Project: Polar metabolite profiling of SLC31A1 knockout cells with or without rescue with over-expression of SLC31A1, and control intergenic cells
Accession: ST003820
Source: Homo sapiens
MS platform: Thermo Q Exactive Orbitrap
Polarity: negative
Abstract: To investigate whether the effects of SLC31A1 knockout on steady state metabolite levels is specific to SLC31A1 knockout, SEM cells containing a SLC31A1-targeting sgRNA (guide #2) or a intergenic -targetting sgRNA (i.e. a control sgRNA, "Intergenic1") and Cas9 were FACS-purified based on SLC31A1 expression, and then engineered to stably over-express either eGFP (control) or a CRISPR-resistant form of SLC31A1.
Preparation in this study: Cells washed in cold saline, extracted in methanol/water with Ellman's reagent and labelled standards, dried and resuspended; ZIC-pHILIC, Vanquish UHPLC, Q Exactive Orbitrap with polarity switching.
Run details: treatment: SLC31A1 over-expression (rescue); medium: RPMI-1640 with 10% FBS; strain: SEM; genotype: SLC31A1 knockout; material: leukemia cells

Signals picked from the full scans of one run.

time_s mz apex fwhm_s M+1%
427 316.739 4.7e5 5 -
427 247.026 4.2e5 8 -
427 228.013 4.1e5 4 -
427 277.996 4.0e5 5 -
427 270.006 3.7e5 9 -
427 107.991 3.6e5 13 -
427 182.991 3.6e5 8 -
427 276.041 3.6e5 8 -
427 157.025 3.5e5 13 -
427 135.986 3.4e5 22 -
427 151.981 3.2e5 45 -
427 173.026 3.1e5 14 -
427 395.178 3.0e5 11 -
427 343.967 2.9e5 5 -
427 659.959 2.8e5 8 -
427 226.018 2.7e5 10 -
427 394.878 2.6e5 4 -
427 113.036 2.6e5 18 -
427 121.030 2.5e5 16 -
428 554.983 7.9e5 9 29
428 522.878 4.2e5 11 -
428 276.017 2.8e5 16 -
429 76.012 1.2e6 11 -
429 323.975 3.6e5 11 -
430 277.037 1.1e6 14 9
430 174.041 1.7e6 18 -
430 166.054 1.1e6 91 -
430 106.041 3.2e5 41 -
430 274.018 2.8e5 3 -
430 359.974 2.7e5 18 -
431 304.036 6.5e5 12 -
431 304.048 5.5e5 13 -
431 391.994 4.7e5 13 -
431 362.054 2.8e5 7 -
431 327.959 2.7e5 11 -
432 305.032 2.5e6 13 10
432 192.051 1.6e6 13 -
432 121.082 3.1e5 10 -
433 151.026 1.1e6 11 -
433 134.048 4.8e5 33 -
433 256.236 3.3e5 15 -
434 298.943 3.2e5 5 -
434 297.153 3.1e5 3 -
435 123.056 3.5e5 30 -
435 96.970 2.5e5 10 -
435 184.961 2.5e5 16 -
436 129.019 1.5e6 16 -
436 333.058 3.8e5 8 -
436 586.993 3.7e5 12 34
436 197.977 3.2e5 14 -
436 86.025 3.1e5 25 -
436 209.003 2.9e5 41 -
436 244.027 2.5e5 8 -
438 294.994 6.5e5 8 -
438 372.971 3.5e5 10 -
438 204.051 2.8e6 13 -
438 191.020 2.0e6 16 -
438 185.057 3.5e5 14 -
438 103.999 2.8e5 66 -
439 416.947 1.3e6 19 16
439 379.007 7.7e5 4 -
439 422.996 6.5e5 3 -
439 274.001 6.3e5 3 -
439 273.977 5.1e5 3 -
439 275.979 4.7e5 3 -
439 311.169 4.5e5 6 -
439 395.174 3.8e5 6 -
439 269.039 3.7e5 8 -
439 309.985 3.4e5 21 -
439 261.980 3.1e5 3 -
439 395.941 2.8e5 13 -
439 395.995 2.7e5 6 -
439 394.916 2.5e5 14 -
440 109.041 4.6e5 41 -
440 168.012 3.3e5 46 -
440 181.025 3.2e5 49 -
440 297.009 2.7e5 14 -
440 116.035 2.7e5 22 -
441 233.030 3.3e6 12 12
441 245.039 1.7e6 16 15
441 127.051 5.7e5 21 -
441 325.044 2.8e5 11 -
441 487.023 2.7e5 10 -
441 794.936 2.6e5 21 -
442 298.003 1.7e6 15 11
443 80.965 1.9e6 93 -
443 548.969 1.5e6 11 19
443 153.030 4.6e5 29 -
443 226.018 3.2e5 4 -
443 154.996 3.1e5 11 -
444 120.070 2.4e6 18 -
444 100.004 1.1e6 32 -
444 335.015 9.7e5 16 12
444 243.031 6.8e5 13 -
444 155.046 6.7e5 21 -
444 505.068 5.6e5 11 27
444 231.051 4.4e5 16 -
444 80.012 3.9e5 89 -
444 163.113 3.2e5 43 -
444 198.954 3.0e5 22 -
444 88.988 2.9e5 62 -
444 355.001 2.9e5 13 -
444 309.915 2.7e5 18 -
444 153.990 2.6e5 16 -
446 103.004 2.6e6 27 -
446 96.977 9.5e5 29 -
446 305.052 4.6e5 14 -
446 173.009 3.3e5 27 -
446 172.025 2.7e5 13 -
448 139.999 5.0e5 14 -
448 331.012 4.6e5 3 -
448 379.123 4.1e5 12 -
448 199.991 3.5e5 88 -
448 157.123 2.8e5 66 -
449 95.980 1.4e6 37 -
449 215.020 5.8e5 24 -
449 258.921 2.6e5 18 -
449 212.006 2.6e5 13 -
451 154.947 5.0e5 88 -
451 94.983 3.8e5 8 -
452 275.041 1.8e6 12 -
452 402.025 2.8e5 13 -
452 235.046 2.5e5 14 -
454 348.993 3.1e5 10 -
454 151.061 1.6e6 14 -
454 111.020 1.2e6 16 -
454 305.032 6.1e5 27 -
454 294.179 3.4e5 33 -
454 299.966 3.4e5 18 -
454 154.996 2.9e5 10 -
454 263.999 2.8e5 24 -
454 94.984 2.5e5 6 -
455 531.969 4.5e5 16 35
456 265.074 2.2e6 8 7
456 163.025 1.4e6 27 -
456 221.047 1.0e6 16 -
456 248.046 9.1e5 7 13
456 264.077 5.1e5 6 -
456 344.985 3.7e5 10 -
456 235.026 2.5e5 9 -
456 230.048 2.5e5 21 -
457 276.041 4.0e5 13 32
457 183.041 3.1e5 5 -
457 212.076 2.9e5 16 -
457 285.054 2.8e5 6 -
457 217.083 2.7e5 13 -
457 123.902 2.5e5 6 -
458 233.047 5.4e5 22 -
458 337.059 5.3e5 18 -
459 76.970 2.8e6 46 -
459 277.037 1.9e6 14 -
459 95.980 1.6e6 54 -
459 105.014 4.3e5 8 -
459 105.048 4.0e5 13 -
459 189.090 3.9e5 14 -
459 119.035 3.6e5 43 -
459 202.048 3.6e5 14 -
459 219.117 3.5e5 14 -
459 217.016 3.5e5 19 -
459 341.019 3.2e5 11 -
459 784.150 2.9e5 18 -
459 278.998 2.5e5 18 -
460 297.009 1.6e6 18 -
460 105.015 1.2e6 10 -
460 96.977 1.2e6 29 -
460 207.997 1.1e6 21 -
460 330.980 9.7e5 16 -
460 104.991 4.5e5 10 -
460 223.046 4.2e5 19 -
460 218.946 3.9e5 16 -
462 304.981 1.7e6 22 -
462 131.016 1.3e6 19 -
462 296.013 4.0e5 10 -
462 153.990 3.1e5 18 -
464 138.020 3.2e6 18 -
464 275.022 1.7e6 8 15
464 274.038 1.6e6 19 -
464 259.977 1.5e6 3 -
464 72.993 1.5e6 43 -
464 187.072 1.3e6 18 -
464 189.021 1.1e6 16 -
464 395.000 7.9e5 5 -
464 173.026 6.7e5 5 -
464 379.007 6.0e5 5 -
464 422.996 5.3e5 5 -
464 812.920 5.2e5 5 -
464 275.979 4.6e5 4 -
464 303.974 4.6e5 4 -
464 321.985 4.4e5 3 -
464 226.018 4.4e5 4 -
464 277.995 3.6e5 3 -
464 101.005 3.4e5 14 -
464 245.015 3.4e5 5 -
464 274.026 3.1e5 12 -
464 291.053 3.0e5 10 -
464 105.011 2.6e5 8 -
464 298.943 2.6e5 5 -
465 219.021 1.7e6 16 -
465 214.016 6.1e5 21 -
465 285.974 6.0e5 22 -
465 303.985 4.9e5 19 -
465 138.002 4.3e5 61 -
465 145.012 3.6e5 11 -
465 165.040 3.6e5 19 -
465 169.062 2.7e5 11 -
465 408.956 2.6e5 18 -
467 307.048 8.9e5 21 -
467 366.970 6.7e5 106 -
467 320.043 5.5e5 18 -
467 273.041 4.7e5 14 4
467 461.904 3.8e5 32 -
467 197.977 3.2e5 11 -
467 301.085 3.1e5 16 -
467 130.019 3.1e5 14 -
467 318.064 3.0e5 14 -
468 306.064 6.3e5 10 21
470 286.970 2.6e6 22 -
470 94.983 4.0e5 6 -
470 206.031 2.9e5 40 -
470 364.948 2.8e5 14 -
470 306.052 2.6e5 20 -
472 233.030 6.3e5 16 -
472 179.056 3.5e5 88 -
472 303.052 3.0e5 14 -
472 104.991 2.5e5 8 -
472 136.994 2.5e5 48 -
473 105.023 5.9e5 10 -
473 363.997 5.4e5 3 -
473 105.016 4.0e5 8 -
473 555.998 3.9e5 27 -
473 395.007 3.5e5 4 -
473 379.007 3.3e5 4 -
473 275.979 3.0e5 4 -
473 154.003 2.8e5 6 -
473 395.175 2.7e5 11 -
473 173.026 2.5e5 10 -
473 154.996 2.5e5 10 -
475 293.069 2.3e6 11 9
475 304.048 1.3e6 16 -
475 626.953 1.3e6 23 -
475 292.072 5.9e5 10 -
475 251.041 5.2e5 9 -
475 578.931 3.9e5 16 39
475 403.061 2.9e5 22 -
475 294.010 2.7e5 11 -
475 107.999 2.6e5 75 -
475 683.937 2.6e5 15 33
476 203.037 3.2e6 10 -
476 138.020 3.1e6 8 -
476 229.986 2.5e6 3 -
476 135.030 2.0e6 6 -
476 758.966 1.4e6 6 -
476 394.987 1.3e6 10 26
476 394.931 9.7e5 6 -
476 100.986 7.3e5 91 -
476 202.040 6.6e5 8 -
476 395.000 5.8e5 15 -
476 87.885 5.5e5 14 -
476 245.015 5.0e5 3 -
476 273.976 5.0e5 3 -
476 366.987 5.0e5 3 -
476 398.957 4.9e5 5 -
476 275.979 4.8e5 3 -
476 351.979 4.5e5 4 -
476 269.039 4.3e5 3 -
476 394.923 4.1e5 11 -
476 352.972 3.8e5 8 -
476 107.036 3.7e5 6 -
476 277.996 3.7e5 7 -
476 321.985 3.6e5 3 -
476 303.975 3.5e5 3 -
476 151.981 3.4e5 19 -
476 395.169 3.3e5 10 -
476 261.980 3.1e5 3 -
476 246.023 3.0e5 5 -
476 135.986 2.8e5 51 -
476 106.041 2.8e5 18 -
478 494.891 2.8e6 3 24
478 253.093 3.5e5 14 -
478 154.996 3.1e5 11 -
478 181.025 2.6e5 18 -
480 277.943 8.9e5 30 -
480 426.955 8.3e5 23 22
480 460.961 7.5e5 27 19
480 196.028 7.4e5 30 -
480 162.041 4.9e5 42 -
480 151.996 3.5e5 32 -
480 250.046 3.3e5 12 29
480 216.992 3.3e5 38 -
480 220.046 3.0e5 8 -
480 348.074 2.8e5 16 -
480 246.030 2.7e5 13 -
480 248.013 2.7e5 10 -
480 263.041 2.5e5 16 -
481 627.945 6.7e5 24 -
481 316.981 5.5e5 12 -
481 217.035 4.5e5 19 -
481 288.054 3.3e5 14 -
481 186.041 3.3e5 24 -
481 238.007 3.2e5 8 -
481 299.966 2.9e5 13 -
481 86.025 2.6e5 14 -
483 192.051 1.2e6 27 -
483 239.004 8.7e5 11 -
483 403.556 6.3e5 13 5
483 322.083 3.8e5 9 -
483 334.991 2.7e5 11 -
484 323.079 1.2e6 10 11
484 185.987 5.0e5 77 -
484 198.954 3.8e5 40 -
484 135.945 2.6e5 73 -
486 808.120 7.6e5 13 29
486 197.977 3.5e5 10 -
486 341.976 3.4e5 16 -
486 263.999 3.4e5 17 -
486 127.004 2.6e5 29 -
486 379.979 2.6e5 30 -
488 76.970 2.5e6 26 -
488 111.020 7.6e5 26 -
488 201.041 6.7e5 26 -
488 102.056 4.0e5 26 -
489 194.906 1.7e6 21 -
489 351.074 1.3e6 9 -
489 229.959 5.6e5 21 -
489 402.991 4.8e5 14 15
489 187.025 4.7e5 21 -
489 314.965 4.2e5 16 -
489 350.078 3.3e5 10 -
489 336.075 3.0e5 15 -
489 440.964 2.8e5 11 -
489 561.988 2.6e5 14 -
489 197.996 2.5e5 8 -
491 272.883 5.2e5 18 -
491 125.007 3.3e5 29 -
491 343.979 3.0e5 11 -
491 153.992 2.6e5 6 -
492 362.986 4.7e5 10 19
494 344.976 9.5e5 13 -
494 138.020 2.9e6 8 -
494 76.970 2.8e6 18 -
494 88.004 1.7e6 29 -
494 288.917 1.5e6 70 -
494 172.958 1.5e6 80 -
494 394.986 9.5e5 5 -
494 362.054 7.6e5 11 21
494 333.027 7.2e5 13 -
494 395.007 2.7e5 11 -
494 163.113 2.7e5 32 -
495 593.960 7.6e5 16 -
495 305.025 4.9e5 15 34
496 287.052 1.9e6 22 -
496 154.014 1.7e6 43 8
496 204.051 1.4e6 26 -
496 349.014 9.6e5 13 23
496 236.988 7.7e5 23 -
496 329.902 4.7e5 14 4
496 394.080 4.3e5 8 -
496 234.062 3.5e5 24 -
496 266.002 3.0e5 12 -
496 335.064 2.9e5 6 -
496 361.058 2.9e5 8 -
496 378.049 2.9e5 10 -
497 96.977 1.1e6 11 -
497 222.062 9.9e5 10 -
497 306.036 8.5e5 14 -
497 164.039 4.8e5 10 -
497 328.014 4.5e5 10 -
497 170.052 3.4e5 13 -
498 261.042 3.6e5 11 -
499 304.036 2.0e6 15 -
499 319.028 6.7e5 17 13
499 366.086 3.7e5 11 -
499 391.969 3.1e5 12 -
499 102.020 2.8e5 34 -
499 127.999 2.6e5 42 -
500 323.043 2.2e6 12 11
500 332.043 1.3e6 27 -
500 372.073 1.3e6 8 -
500 272.022 8.3e5 16 -
500 116.929 6.3e5 32 -
500 275.022 5.4e5 13 -
500 189.021 4.9e5 14 -
500 297.912 4.4e5 15 23
500 353.090 4.1e5 10 -
500 125.900 3.9e5 10 -
500 335.022 3.8e5 14 -
500 293.032 3.8e5 11 -
500 154.996 3.1e5 10 -
500 223.034 3.0e5 4 -
500 343.059 2.5e5 12 -
502 335.073 5.1e5 11 -
502 123.902 1.0e6 13 -
502 181.072 8.1e5 16 -
502 109.041 6.1e5 14 -
502 157.062 5.3e5 11 -
502 148.994 5.0e5 6 -
502 232.939 4.7e5 8 -
502 331.046 4.4e5 8 -
502 325.095 3.2e5 8 -
502 363.975 3.1e5 10 -
